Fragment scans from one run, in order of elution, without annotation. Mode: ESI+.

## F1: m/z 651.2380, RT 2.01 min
105.0348 5
139.0350 8
176.0838 5
238.8606 6
241.8320 6
249.0427 6
298.1420 5
303.0126 6
307.8529 6
323.2255 5
327.9503 6
337.0317 6
337.1053 100
338.1075 26
365.1393 11
370.0018 6
399.1020 6
417.0705 6
497.1963 6
499.3443 5
509.1172 7
511.1200 5
561.5202 6
612.1974 7

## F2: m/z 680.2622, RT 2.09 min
163.0708 9
216.9088 8
218.0963 11
272.1099 8
326.1812 12
337.1066 76
338.1113 29
339.1000 9
340.1378 8
345.0986 7
365.1343 100
366.1377 56
367.1400 5
386.9307 9
395.1201 7
490.1811 8
536.6708 8
605.0166 8
613.4919 8
614.9159 9
673.0762 9

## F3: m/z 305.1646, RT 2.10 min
91.0542 25
110.9559 21
113.0580 24
116.0649 25
116.0884 19
117.0888 23
122.0373 37
137.0611 100
138.0652 26
145.0607 20
150.0600 20
155.0374 21
157.0143 24
177.0878 23
184.0688 23
187.1622 19
191.0528 23
193.1526 21
213.0956 20
245.1205 20
249.0584 20
253.0854 24
271.0974 20
274.1156 22
285.2780 23
285.8809 21
303.1407 32
303.1960 22

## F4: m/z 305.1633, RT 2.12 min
94.0429 9
109.1060 9
122.0345 17
123.0359 10
137.0598 100
138.0627 27
139.0632 9
141.0703 11
142.0781 10
143.1156 9
152.0613 18
154.0981 10
158.1129 10
187.1051 10
192.1371 10
195.0779 12
204.0569 10
213.0520 14
241.0874 19
241.9557 11
242.0867 12
253.0782 13
256.0665 11
256.1779 10
259.9403 10
285.2783 16
287.2845 10
288.1040 10

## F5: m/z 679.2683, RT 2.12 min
149.0558 7
222.1227 6
224.0351 5
253.0972 6
269.1629 6
299.1453 6
337.1030 42
338.1079 19
339.1128 9
343.1992 6
357.0905 6
359.1147 6
365.1339 100
366.1370 24
367.1418 6
368.1951 6
395.1716 7
405.9631 6
406.0953 8
423.0975 6
424.8661 6
428.2827 6
449.0186 6
462.1314 6
466.1320 6
521.3201 6
533.6583 8
536.1828 6

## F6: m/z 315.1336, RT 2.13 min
105.0335 28
106.0397 5
144.9865 5
145.0607 8
149.0599 100
150.0627 10
151.0389 11
151.0676 5
151.1472 5
170.0576 5
181.0726 6
194.0502 4
212.1649 5
223.1017 6
227.0920 7
263.0912 5
267.0550 4
271.0713 7
279.1489 3
295.1184 5
298.1508 5
313.1714 5

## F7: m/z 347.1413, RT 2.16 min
96.0166 4
105.0458 6
106.0355 8
110.0350 7
114.9792 4
125.0595 16
127.0400 5
139.0398 18
147.0501 5
149.0605 5
153.0550 20
161.0938 4
164.0776 4
166.0547 4
170.0573 8
184.9572 4
185.0808 100
186.0828 18
187.0842 13
193.0586 5
195.0388 4
215.0940 4
218.0961 5
233.1215 4
251.0672 5
283.1315 4
313.1076 5
345.1353 4

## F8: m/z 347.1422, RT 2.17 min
95.0140 5
99.0087 2
107.0493 2
110.0371 7
111.0450 5
125.0586 13
127.0388 3
133.0867 3
138.0334 3
138.0661 3
139.0385 8
140.0411 3
153.0544 15
154.0628 10
155.0403 3
163.0780 2
164.0793 3
185.0804 100
186.0868 14
187.1104 3
191.0665 3
206.1353 3
208.0896 3
211.0816 3
215.0532 3
293.0996 3
300.1295 3
328.1411 3

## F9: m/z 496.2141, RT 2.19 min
110.0592 9
115.0405 8
125.0642 10
139.0350 9
148.0742 9
151.0333 9
153.0570 25
154.0622 15
170.0604 9
185.0811 100
191.0748 9
209.0812 27
227.0916 24
263.0976 11
268.0744 9
281.0995 17
281.1371 10
299.1088 15
317.1185 23
320.1053 10
337.1137 11
346.6701 9
347.1325 12
392.1221 11
431.1387 11
442.4659 9
453.1440 9
481.0415 9

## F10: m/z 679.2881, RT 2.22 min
221.1015 7
234.0880 6
237.1000 6
249.0018 6
251.1178 6
303.1371 7
310.0090 8
337.1032 68
338.1136 23
338.2044 6
339.1081 12
361.0802 7
365.1351 100
366.1389 22
367.1386 6
369.0615 6
374.9363 7
397.1461 6
399.1615 6
463.5470 7
467.5323 6
516.1621 7
524.0928 7
565.5319 9
566.7241 6
605.3002 8
643.2489 9
676.9606 7

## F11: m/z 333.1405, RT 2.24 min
105.0322 25
105.0714 6
106.0363 9
118.0654 4
137.0600 17
139.0022 4
149.0592 100
150.0647 6
152.0465 5
155.0783 4
167.0706 4
168.0567 5
179.1122 5
183.0478 4
184.0552 5
185.0168 5
188.0680 10
200.0690 4
205.0928 3
215.1407 4
225.0957 5
228.1606 4
242.0948 6
255.1083 5
268.0353 6
289.0563 4
304.1239 4
317.1100 5

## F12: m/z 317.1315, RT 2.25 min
105.0323 23
127.0397 6
139.0388 8
149.0594 100
150.0644 22
152.0448 8
165.0187 6
171.0026 6
177.0612 7
178.0627 9
185.0814 13
194.0556 30
197.0821 32
203.0695 9
209.0786 49
219.1007 6
221.0810 8
223.0955 11
227.0906 25
235.0932 9
241.1027 6
251.0886 7
263.0889 18
264.0935 6
269.1007 6
281.1025 11
283.1628 8
300.1259 6

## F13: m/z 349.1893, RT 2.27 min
101.0628 25
105.0693 25
111.1171 23
112.0706 25
120.0939 34
126.0657 29
127.0351 25
139.0423 25
152.0611 47
154.0659 34
169.1176 22
185.0818 100
186.0798 26
200.0548 26
203.0383 27
203.0921 25
208.9508 33
211.0723 65
212.0813 23
221.1989 22
233.0820 24
295.1317 27
306.1003 23
327.1629 23
329.0984 25
333.1843 23
335.7660 23
347.1698 23

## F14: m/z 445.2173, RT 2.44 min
95.0838 8
112.9903 8
119.0461 10
121.0633 8
131.0850 8
142.0703 9
147.0482 8
160.9879 8
168.1099 8
175.0826 9
191.1160 9
193.0863 11
216.9380 8
223.0867 11
229.0535 10
235.1325 8
247.1337 29
256.1619 9
261.1147 8
263.1234 9
265.1435 100
266.1470 8
268.1005 11
341.2239 8
353.0853 9
372.2249 8
442.7880 8
443.3279 9

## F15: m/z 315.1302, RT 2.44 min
105.0337 44
106.0363 10
121.0655 8
123.1130 7
130.0445 6
132.0588 6
133.0660 7
149.0604 100
150.0611 23
151.0406 8
152.0367 7
184.1065 9
185.0357 7
201.0066 8
205.0520 8
213.0868 8
243.1323 10
248.9014 8
250.1483 7
262.0569 9
272.0897 8
277.1245 8
283.1576 7
296.0891 8
297.0844 8
297.1951 7
298.2028 7
315.1269 7

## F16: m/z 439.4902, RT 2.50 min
106.0518 9
129.1074 9
132.0815 10
168.0977 9
195.0998 10
210.0846 10
234.9738 13
249.1490 10
252.0636 9
268.1669 10
277.1010 11
278.0650 9
281.1241 9
292.1199 9
295.1111 9
328.1084 9
337.1071 11
342.0836 9
347.0882 9
399.1015 10
407.0088 11
429.2124 11
430.9896 15
435.2210 21
435.7227 11
435.9944 13
437.2347 100
437.3072 9

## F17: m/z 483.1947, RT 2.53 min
105.0306 28
137.0580 51
170.0549 29
181.0517 88
182.0618 34
224.0736 33
228.2746 34
271.0579 30
271.0939 32
279.0838 39
281.0870 29
281.1322 42
285.1131 41
298.1183 33
315.1223 46
316.1283 43
332.1110 30
337.1008 32
340.0275 29
344.1092 53
355.0904 39
385.1022 53
386.1955 37
433.1636 32
447.1453 32
463.1701 30
481.2650 100
481.3465 30

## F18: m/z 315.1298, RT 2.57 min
91.0541 6
105.0335 27
106.0376 8
110.0216 6
120.0743 6
143.0715 6
144.0780 6
149.0241 7
149.0604 100
149.1333 6
150.0613 21
151.0372 9
152.1176 6
157.1039 6
169.1047 7
177.0876 6
180.1381 7
203.1432 7
237.0907 7
239.1248 7
240.1004 7
261.1853 7
267.0239 6
271.0514 7
273.1635 6
279.1416 10
289.0731 6
313.1681 11

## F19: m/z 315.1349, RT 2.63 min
101.0209 8
105.0346 33
107.0391 9
117.0694 9
120.9934 8
138.9787 8
148.0621 8
149.0597 100
150.0659 20
151.0438 10
152.0466 9
155.1117 8
165.0878 8
175.0774 8
183.0425 8
201.0864 9
202.0792 8
205.1232 9
227.0838 8
235.1112 10
245.1921 9
246.0458 10
253.1446 10
277.1146 12
279.1358 8
280.2012 8
295.1881 8
299.1609 9

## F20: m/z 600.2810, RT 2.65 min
105.0347 9
120.0744 7
169.0892 8
187.0713 11
188.0755 7
189.0899 21
190.0976 8
204.0787 9
218.0904 7
219.1087 8
225.0510 7
233.0791 7
247.0667 7
249.0677 10
249.1130 100
250.1151 25
251.1272 15
265.1081 17
266.1069 9
267.1230 48
268.1236 8
307.1555 7
365.1403 9
366.1529 7
470.2834 10
486.6613 7
549.6029 7
592.5568 7

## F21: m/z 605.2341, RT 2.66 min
133.0843 23
137.0633 29
153.0927 32
173.0653 23
201.0488 28
207.0812 23
217.0947 27
223.1193 29
249.1156 27
251.1159 24
261.1050 37
265.1416 44
268.1238 26
271.1234 24
275.0826 26
290.0644 27
291.1568 28
293.1379 29
295.0566 27
337.1042 44
365.1376 84
428.7720 27
516.5956 27
518.1512 26
541.6796 24
554.2924 30
599.7479 26
603.2032 100

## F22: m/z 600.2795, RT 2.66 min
131.0827 8
141.0783 6
159.0815 13
161.0996 12
167.0723 13
171.0780 8
181.0523 6
187.0764 11
188.0831 10
189.0963 11
204.0767 7
205.0867 16
219.1015 7
231.1005 12
233.1174 7
240.1343 6
249.1115 100
250.1140 14
251.1267 10
265.1055 11
267.1230 65
268.1248 13
269.0909 7
338.0995 6
399.1335 6
401.1671 8
520.1739 12
521.7147 6

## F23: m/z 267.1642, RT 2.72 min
91.0616 25
99.0453 20
109.0685 20
115.0527 19
116.0625 20
128.0659 19
131.0894 22
142.9799 19
145.0629 25
152.0488 22
173.0601 46
179.1786 25
189.1282 21
190.0603 30
192.0624 22
201.0345 28
205.0854 48
209.1156 33
217.0841 29
225.1074 20
231.1298 21
232.1812 20
247.0883 28
249.1127 32
249.1804 34
259.1039 27
265.1010 28
265.1404 100

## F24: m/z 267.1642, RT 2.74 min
101.0368 23
103.0553 27
115.0495 26
117.0685 25
121.1004 35
129.0655 23
138.1057 24
145.1036 25
154.0362 27
157.0240 26
166.0674 25
177.1113 25
180.1406 29
181.0544 26
189.1254 45
200.9978 25
203.0693 26
203.1373 23
205.0841 51
209.1203 32
230.0683 27
231.1039 26
235.0895 37
249.1074 36
249.1544 31
250.1134 32
265.1082 48
265.1402 100

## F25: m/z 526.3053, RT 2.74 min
123.0820 36
149.0628 51
151.0771 34
176.0756 46
177.0002 37
181.0489 100
182.0510 39
215.0588 37
217.0812 36
220.1237 39
263.0811 36
267.1553 34
271.1264 34
283.1544 37
285.1261 37
289.1134 42
305.0818 37
341.1684 36
349.0838 34
356.2675 39
365.1311 75
415.2528 41
418.1343 51
429.1547 41
440.1556 36
445.7125 36
476.9462 39
489.1992 36

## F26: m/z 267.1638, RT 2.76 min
101.0609 41
115.0532 78
116.0605 100
120.0787 47
123.0799 49
151.0365 51
153.0902 47
173.0575 61
175.0405 47
175.0751 61
188.0771 45
189.1311 45
205.0877 65
205.1972 45
208.0580 49
211.0397 45
217.0860 49
219.1045 43
231.1102 51
235.0836 55
247.0837 84
249.1126 69
250.1042 45
258.0810 43
259.0977 47
265.0836 47
265.1068 73
265.1404 88

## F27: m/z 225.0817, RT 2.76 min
91.0579 12
99.0799 9
104.0265 14
107.0840 10
109.1027 9
125.0953 9
127.1114 19
137.9680 12
142.1325 9
147.0432 16
147.0839 9
148.0476 10
149.0254 22
151.1102 13
159.9695 9
160.0155 9
169.0866 9
175.0404 54
179.9487 9
183.0700 10
191.1449 9
195.0111 9
202.0593 10
207.0644 100
208.0680 27
209.0428 13
209.1531 24
223.0807 9

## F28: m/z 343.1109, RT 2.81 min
95.0470 5
105.0329 52
106.0381 5
109.0275 16
109.1039 5
123.0087 8
137.0618 8
138.0311 7
139.0725 6
140.0479 8
153.0583 7
155.0697 6
163.0755 78
164.0797 11
165.0827 5
173.0628 5
181.0502 100
182.0536 10
185.1152 8
187.0915 6
199.0562 8
203.1049 8
283.0800 7
285.1116 5
309.1170 5
325.0909 16
326.0973 10
341.1896 11

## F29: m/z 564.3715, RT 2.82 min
91.0542 11
105.0327 13
113.0601 11
133.0875 28
143.1013 12
147.0768 11
168.0670 11
177.1101 18
221.1380 17
241.0473 13
251.1262 11
267.1608 14
309.1942 14
337.1001 22
353.2167 12
380.1362 11
397.2331 14
402.1543 13
403.1517 12
405.0332 18
427.2586 13
441.2749 12
447.1877 11
527.1195 11
547.3312 100
548.3351 29
548.4943 14
562.0527 16

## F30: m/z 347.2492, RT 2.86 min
99.0186 5
117.0910 4
131.0486 4
133.0668 7
137.0594 11
138.0661 4
140.0779 4
147.0791 4
149.0630 5
168.1366 5
177.0613 4
185.1153 100
186.1191 15
189.0984 4
191.0748 4
203.0838 4
213.0810 4
219.0928 4
223.0452 4
285.1787 4
291.1913 4
292.0624 4
303.0264 4
306.1632 4
317.1313 4
319.1243 5
327.6659 5
345.1798 4

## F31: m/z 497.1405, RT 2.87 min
107.0491 8
115.1179 3
140.0468 4
141.0183 4
151.0357 4
153.0556 7
160.9929 4
177.0878 4
181.0492 100
182.0516 19
189.0929 4
199.0608 14
210.0762 4
221.1665 4
265.1365 4
267.1537 5
325.0891 10
329.1504 4
337.1040 44
338.1089 9
343.1049 37
344.1154 4
347.1095 5
397.0392 4
449.7434 4
455.2542 4
468.2806 4
472.1998 4

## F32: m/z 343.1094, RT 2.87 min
95.0508 7
105.0330 46
123.0402 8
125.1020 7
127.0465 9
133.0640 14
137.0615 19
137.0960 7
143.0561 9
145.0391 7
151.0968 8
152.9944 7
155.0745 9
161.0106 8
163.0749 100
164.0795 20
177.0904 7
181.0512 17
185.1149 13
191.0273 8
199.0649 12
208.0839 7
223.0778 7
235.0753 7
281.1438 8
283.0807 8
291.0948 7
300.0813 8

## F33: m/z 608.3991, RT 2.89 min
110.0988 7
131.0735 7
175.1010 7
177.1097 9
181.0492 7
185.0464 7
221.1381 11
235.0105 7
267.1557 100
268.1619 16
273.0354 8
298.0662 8
306.1029 7
307.1658 8
311.0388 8
311.2037 10
320.1336 7
340.1118 8
365.1367 27
367.0550 9
410.0551 8
435.6625 8
547.3211 11
548.3170 8
591.3630 56
592.3611 24
605.2129 9
605.6716 16

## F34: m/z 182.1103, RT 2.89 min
90.0080 2
94.1246 3
95.0837 2
97.9695 5
101.0973 3
107.0701 11
108.0204 2
108.0741 2
113.9632 3
121.0392 3
124.1210 2
125.9596 3
129.0781 2
138.0287 2
139.9860 2
141.9591 4
145.0175 3
156.1484 3
159.9705 3
160.0734 3
163.0063 3
163.1329 100
164.1386 10
165.1359 7
170.1041 3
171.0702 3
180.1602 4
182.1069 14

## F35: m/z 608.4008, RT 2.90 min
106.0519 8
131.0723 8
133.0882 11
177.1103 15
189.0818 8
193.0586 8
221.1403 9
267.1571 100
268.1625 8
307.1588 9
309.1587 11
309.1846 8
321.1254 8
341.2128 8
351.2233 7
353.7167 7
365.1368 21
367.2026 8
406.1190 7
435.1937 7
481.2026 7
576.5494 8
591.3567 57
592.3643 13
593.3579 9
605.2181 11
605.9897 9
606.2112 9

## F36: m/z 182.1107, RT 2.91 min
95.0489 2
95.0829 2
101.0984 2
107.0702 13
108.0721 2
109.0644 2
121.0995 2
141.0985 2
141.9593 6
142.0661 3
145.0165 2
149.0532 2
151.0674 3
154.0775 5
155.0596 2
160.0762 2
163.1332 100
164.1056 2
164.1367 13
165.0902 2
165.1367 3
167.0529 2
180.0749 2
180.1580 2

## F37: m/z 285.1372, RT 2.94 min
99.0463 51
101.0578 43
106.0314 45
127.1114 49
128.1041 49
151.1090 45
165.0979 47
169.0943 45
180.0607 60
183.1392 45
191.1049 45
205.1174 55
207.1413 47
209.1176 77
225.0181 47
226.0332 49
244.2371 57
249.0488 47
251.1334 47
256.0917 45
256.1681 45
259.0049 45
261.0410 47
263.0788 72
266.1344 47
267.1494 68
269.1823 53
283.1486 100

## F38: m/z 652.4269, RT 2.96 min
133.0886 7
160.9878 7
167.0863 7
175.0352 7
177.1099 11
178.1183 7
181.0472 9
217.0931 7
221.1390 11
223.1578 7
235.1324 7
265.0457 7
270.1650 8
307.1496 11
337.1046 100
338.1046 28
367.2064 7
377.1993 7
393.1840 19
397.2552 8
408.1248 7
435.0360 7
441.2772 8
517.3414 7
591.3518 7
635.3828 39
636.3909 16
637.3931 11

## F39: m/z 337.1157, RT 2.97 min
105.0714 42
123.1328 40
133.0871 100
136.9423 40
144.0780 56
146.0897 40
150.0647 40
164.1056 46
165.0902 46
177.1062 44
182.9912 40
183.0665 50
188.0951 52
193.0420 50
193.0806 56
201.0346 46
209.1118 54
235.0714 52
259.1009 42
277.1016 56
277.1408 42
283.1207 40
283.1642 40
285.1751 46
321.1874 46
335.1750 86
335.2016 70
335.2453 46

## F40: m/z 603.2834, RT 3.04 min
107.0493 8
133.0889 4
153.0238 6
171.0372 5
189.0682 4
193.1525 4
197.0795 4
205.0925 4
209.0479 16
217.0902 4
227.0591 24
228.0617 5
245.0707 33
246.0711 5
247.0766 4
263.0793 21
265.0790 4
302.1789 4
337.1027 5
365.1373 8
409.1819 4
413.2638 7
414.2651 5
415.1637 100
416.1667 26
417.1804 5
548.0936 4
553.7776 4

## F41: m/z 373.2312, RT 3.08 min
91.0509 12
109.1009 15
119.0867 14
133.0991 6
135.1170 25
136.1223 11
143.0870 6
149.0605 16
149.1341 6
151.1077 7
173.0863 7
173.1281 6
175.1472 18
176.1532 7
179.0697 7
191.1077 6
193.1596 34
195.1000 7
199.1252 6
211.1702 100
212.1709 23
241.0665 7
269.1302 6
271.0187 6
278.1382 6
324.1053 6
357.1283 9
371.2150 7

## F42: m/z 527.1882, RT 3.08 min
93.0341 5
103.0534 6
104.1056 5
105.0368 5
125.0577 8
139.0420 6
140.0480 14
153.0560 13
154.0657 9
166.0625 5
181.0497 100
182.0541 20
185.0808 20
195.1111 5
196.0454 5
199.0620 16
207.0641 5
258.0779 5
325.0938 13
326.1030 6
328.1266 5
337.1046 8
343.1016 15
365.1329 7
369.1684 5
371.1461 6
393.0952 6
525.2833 6

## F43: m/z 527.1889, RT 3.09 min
125.0572 5
138.0321 4
139.0376 3
153.0540 6
154.0609 7
155.0680 4
181.0490 100
182.0546 4
185.0818 31
186.0835 3
193.0918 3
199.0588 22
205.9926 3
254.0976 3
265.1430 4
275.0925 8
281.1071 4
283.1535 3
295.0807 3
299.0867 4
325.0947 11
343.1013 25
344.1063 9
345.1060 4
357.0941 4
486.1877 3
510.0865 4
525.2982 4

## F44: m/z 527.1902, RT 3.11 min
98.0692 4
110.0321 3
121.0633 3
123.0443 3
125.0593 5
153.0539 10
154.0631 5
181.0499 100
182.0510 15
185.0804 22
194.0600 3
199.0617 11
283.0739 3
283.1461 4
293.1005 5
301.1095 3
315.1114 3
325.0926 9
337.1046 4
343.1041 26
365.1333 8
415.2654 3
458.2285 3
471.1288 3
492.1461 3
508.2156 3
518.3234 3
523.7786 3

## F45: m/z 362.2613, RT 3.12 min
105.0340 90
109.0976 8
119.0816 8
123.0380 8
135.0827 10
137.0610 16
143.0371 10
145.0630 9
145.1013 8
155.0151 11
155.1314 8
163.0753 100
164.0811 20
169.0995 8
208.1240 11
214.1416 10
215.1786 14
233.1896 22
251.1988 14
259.0786 8
268.2025 9
269.2149 10
292.1133 8
293.0928 9
308.2261 16
326.2305 51
329.1034 9
343.0774 8

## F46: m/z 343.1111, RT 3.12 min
94.0417 6
105.0331 56
112.0791 8
117.0694 7
123.0424 6
131.0486 8
137.0611 6
140.0472 7
162.0694 7
163.0750 100
164.0787 18
179.0989 7
181.0504 13
182.0529 7
184.1308 9
198.1248 7
204.9865 8
209.1546 7
226.1012 8
250.1608 7
251.2047 7
255.0747 7
283.0505 7
289.0833 7
296.1985 7
301.0750 15
308.2191 7
341.1585 7

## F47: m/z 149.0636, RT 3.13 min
105.0336 30
105.0714 2
106.0360 4
120.0592 3
126.8628 2
133.0500 2
147.0792 2
147.1202 3
149.0598 100

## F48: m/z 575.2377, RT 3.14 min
107.0473 5
110.0697 4
133.0867 4
147.1153 4
149.0582 4
150.9820 4
154.1425 4
160.9904 6
163.0809 4
173.0785 4
197.0740 4
215.0238 4
233.0758 12
234.0819 4
267.0505 7
295.7745 4
296.7019 5
329.0747 4
363.0342 10
364.1508 4
365.1353 100
366.1383 21
367.1369 6
375.8494 4
381.0540 6
403.0984 4
424.2065 4
540.0939 4

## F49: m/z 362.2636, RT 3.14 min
105.0345 37
106.0397 16
107.0515 10
124.0413 8
125.0576 8
135.0758 9
137.0620 10
144.0829 11
147.1202 11
163.0748 100
164.0760 30
198.1501 11
209.1062 9
225.0958 14
225.2330 10
248.1370 13
251.1994 29
252.2064 9
255.0970 10
258.0812 18
268.1852 12
269.2086 9
293.2019 9
308.2188 14
313.1038 14
322.1171 9
326.2317 22
329.1035 12

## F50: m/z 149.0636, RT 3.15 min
90.0590 2
105.0338 57
106.0354 5
119.0873 2
121.0962 2
130.0219 2
132.0017 2
149.0600 100

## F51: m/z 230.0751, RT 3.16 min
105.0083 4
105.0331 24
106.0348 5
109.0520 5
120.9649 4
127.0084 5
127.1092 4
128.9833 5
137.0587 4
142.0781 5
148.8980 5
149.0598 100
150.0626 18
150.1013 5
169.0970 5
178.9979 5
181.0386 4
189.1284 6
195.1068 6
197.0112 7
207.0556 9
209.0659 4
211.0968 70
212.0996 12
213.1004 5
213.1391 5
215.0251 9
219.0751 5

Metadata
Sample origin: Homo sapiens
Acquired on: maXis
Material: skin swab
Data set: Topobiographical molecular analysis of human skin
